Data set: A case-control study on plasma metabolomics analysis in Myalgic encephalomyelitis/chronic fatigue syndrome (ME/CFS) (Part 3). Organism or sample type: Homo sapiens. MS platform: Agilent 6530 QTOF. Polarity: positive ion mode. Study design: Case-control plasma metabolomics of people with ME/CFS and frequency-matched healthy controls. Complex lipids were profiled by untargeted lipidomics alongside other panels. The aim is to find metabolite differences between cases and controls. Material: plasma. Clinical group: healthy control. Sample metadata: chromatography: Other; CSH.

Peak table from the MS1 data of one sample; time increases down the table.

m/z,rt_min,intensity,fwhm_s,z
751.668,8.41,3.6e3,3,-
606.973,8.41,3.3e3,12,-
200.073,8.43,2.5e3,5,-
980.276,8.44,6.0e3,5,1
238.212,8.44,3.2e3,8,-
219.204,8.45,2.4e3,8,-
206.090,8.46,3.8e3,11,-
165.115,8.46,2.5e3,6,-
548.919,8.46,2.3e3,4,-
136.063,8.48,3.4e3,4,-
258.100,8.48,3.2e3,3,-
752.561,8.48,2.9e3,17,-
188.055,8.48,6.7e3,104,-
300.147,8.48,5.4e3,8,-
665.661,8.48,4.0e3,5,-
592.952,8.48,3.1e3,18,-
352.110,8.48,2.6e3,3,-
303.309,8.49,3.6e3,3,-
256.820,8.49,3.2e3,20,-
200.076,8.49,2.4e3,5,-
542.484,8.50,7.6e3,6,1
652.658,8.50,6.1e3,6,-
551.927,8.50,3.8e3,72,-
381.284,8.50,2.7e3,32,-
664.658,8.51,6.5e3,12,-
663.455,8.51,4.0e3,9,-
736.638,8.51,3.4e3,3,-
778.644,8.51,2.3e3,3,-
195.124,8.52,4.8e3,26,-
254.240,8.52,3.8e3,7,-
352.245,8.52,3.7e3,9,-
283.262,8.53,2.9e3,41,-
646.651,8.53,2.4e3,10,-
411.183,8.53,2.3e3,13,-
258.099,8.53,2.9e3,11,-
206.087,8.53,2.9e3,3,-
228.107,8.54,4.4e3,16,-
762.649,8.55,2.8e3,17,-
238.207,8.56,4.0e3,9,-
480.392,8.56,3.2e3,12,-
